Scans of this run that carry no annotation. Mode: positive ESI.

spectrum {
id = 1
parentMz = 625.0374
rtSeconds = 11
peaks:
(477.9905, 432)
(540.0061, 1101)
(558.0158, 412)
(622.0290, 10000)
(623.0317, 1805)
}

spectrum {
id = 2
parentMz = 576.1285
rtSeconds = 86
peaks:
(105.0336, 643)
(174.0197, 606)
(180.0660, 524)
(192.0343, 1451)
(210.0451, 2183)
(218.0144, 2461)
(228.0544, 2499)
(236.0230, 3420)
(254.0324, 10000)
(255.0375, 669)
(272.0458, 2852)
(277.0051, 839)
(325.0631, 543)
(327.0999, 3262)
(328.1017, 486)
(345.1142, 4031)
(371.0892, 959)
(376.0697, 486)
(397.0695, 3015)
(398.0774, 947)
(415.0824, 9199)
(416.0898, 2649)
}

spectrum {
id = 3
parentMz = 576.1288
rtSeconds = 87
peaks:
(105.0346, 974)
(174.0244, 980)
(192.0322, 1960)
(210.0457, 2961)
(218.0119, 1132)
(228.0559, 2993)
(236.0209, 2610)
(237.0252, 742)
(254.0335, 10000)
(255.0403, 861)
(272.0430, 3252)
(276.9996, 1146)
(327.0678, 536)
(327.1027, 2703)
(345.1126, 3445)
(346.1099, 994)
(358.0632, 616)
(371.0894, 1516)
(397.0716, 2537)
(398.0745, 1417)
(415.0818, 9502)
(416.0862, 1146)
}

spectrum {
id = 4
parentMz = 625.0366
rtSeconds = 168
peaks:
(540.0053, 1046)
(622.0284, 10000)
(623.0317, 1793)
}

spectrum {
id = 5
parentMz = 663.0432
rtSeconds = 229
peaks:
(72.0848, 426)
(169.1327, 2230)
(185.1663, 3206)
(186.1642, 507)
(197.1271, 797)
(200.1053, 1008)
(201.0866, 943)
(213.1596, 1078)
(218.1140, 609)
(226.1215, 1498)
(354.2142, 706)
(383.0211, 814)
(407.2351, 544)
(413.0182, 485)
(425.2543, 1147)
(511.2787, 593)
(524.3232, 943)
(576.3013, 986)
(576.8137, 620)
(622.0314, 10000)
(623.0303, 1008)
(624.8248, 717)
}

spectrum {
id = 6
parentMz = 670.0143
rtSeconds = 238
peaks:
(622.0292, 10000)
(623.0332, 1410)
(624.0346, 445)
}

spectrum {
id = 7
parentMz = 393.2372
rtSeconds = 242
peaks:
(70.0662, 5366)
(112.0865, 1355)
(127.0878, 1733)
(155.0843, 2290)
(169.1121, 1608)
(183.1472, 1670)
(185.1027, 3708)
(197.1064, 1533)
(217.1332, 1523)
(218.1368, 1313)
(229.1552, 7803)
(239.1495, 10000)
(240.1537, 1827)
(242.1227, 2920)
(256.1782, 3425)
(265.1672, 4065)
(274.1538, 2090)
(285.2036, 3066)
(296.1713, 3708)
(297.1714, 1218)
(313.1981, 3540)
(339.1729, 1250)
}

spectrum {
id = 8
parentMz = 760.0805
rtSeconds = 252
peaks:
(84.0821, 907)
(125.0694, 748)
(127.0870, 1179)
(129.1019, 10000)
(175.0895, 1567)
(226.1550, 1482)
(256.1425, 1188)
(260.1430, 1339)
(261.1224, 573)
(284.1394, 1583)
(287.1360, 633)
(385.1891, 868)
(402.2147, 858)
(405.7267, 831)
(499.2685, 534)
(512.2847, 555)
(513.2490, 1008)
(625.3622, 543)
(713.3940, 515)
(717.9122, 550)
(734.3818, 686)
(760.0793, 3623)
}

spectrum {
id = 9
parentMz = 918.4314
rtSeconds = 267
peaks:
(84.0821, 218)
(129.1018, 2207)
(130.1042, 173)
(159.0908, 323)
(200.1380, 332)
(327.1451, 207)
(355.1402, 209)
(372.1867, 253)
(393.1787, 1121)
(412.1611, 175)
(464.2176, 220)
(495.1991, 467)
(513.2107, 192)
(521.2383, 304)
(706.3155, 188)
(843.4056, 790)
(843.9053, 678)
(844.4085, 367)
(908.9219, 216)
(909.4227, 328)
(909.9263, 190)
(918.4313, 10000)
}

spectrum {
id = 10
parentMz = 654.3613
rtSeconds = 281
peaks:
(120.0808, 5137)
(169.0988, 698)
(175.1197, 1035)
(217.1316, 2043)
(219.1480, 10000)
(220.1518, 1326)
(227.1034, 1614)
(245.1294, 1537)
(247.1447, 7891)
(248.1467, 1223)
(305.1595, 621)
(324.1789, 567)
(326.1725, 1085)
(346.2128, 2959)
(417.2480, 920)
(421.2589, 698)
(422.2580, 502)
(446.2427, 1368)
(446.7418, 544)
(481.7597, 518)
(647.3533, 3381)
(648.3506, 1058)
}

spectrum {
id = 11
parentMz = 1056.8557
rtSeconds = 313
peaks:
(86.0973, 4478)
(120.0807, 4148)
(136.0759, 7754)
(169.1333, 9102)
(185.1653, 5239)
(197.1284, 8115)
(213.1599, 5620)
(231.1706, 8276)
(258.1090, 4292)
(292.1295, 4834)
(310.2126, 9082)
(421.1716, 5415)
(441.3076, 7812)
(730.9533, 10000)
(731.4537, 8950)
(731.9559, 4055)
(781.7875, 4382)
(921.5104, 5869)
(921.8401, 7759)
(922.1760, 6938)
(922.5121, 4858)
(985.5569, 4165)
}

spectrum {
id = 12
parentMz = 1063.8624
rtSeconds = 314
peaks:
(120.0807, 4041)
(136.0755, 8887)
(169.1338, 9731)
(185.1646, 5254)
(197.1284, 9185)
(213.1594, 5796)
(231.1699, 7334)
(258.1078, 4526)
(292.1291, 4814)
(310.2128, 8945)
(421.1721, 5210)
(441.3074, 8438)
(615.8705, 4089)
(730.9532, 10000)
(731.4547, 8589)
(731.9543, 3918)
(930.8491, 4915)
(931.1850, 7368)
(931.5180, 5928)
(931.8541, 3965)
(999.5732, 4058)
(1034.5970, 3953)
}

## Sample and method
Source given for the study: food metagenome
Acquired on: maXis
Sample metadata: material: goat milk; method: dilution 1x
Project: GFOP - subsets - Qemistree
MassIVE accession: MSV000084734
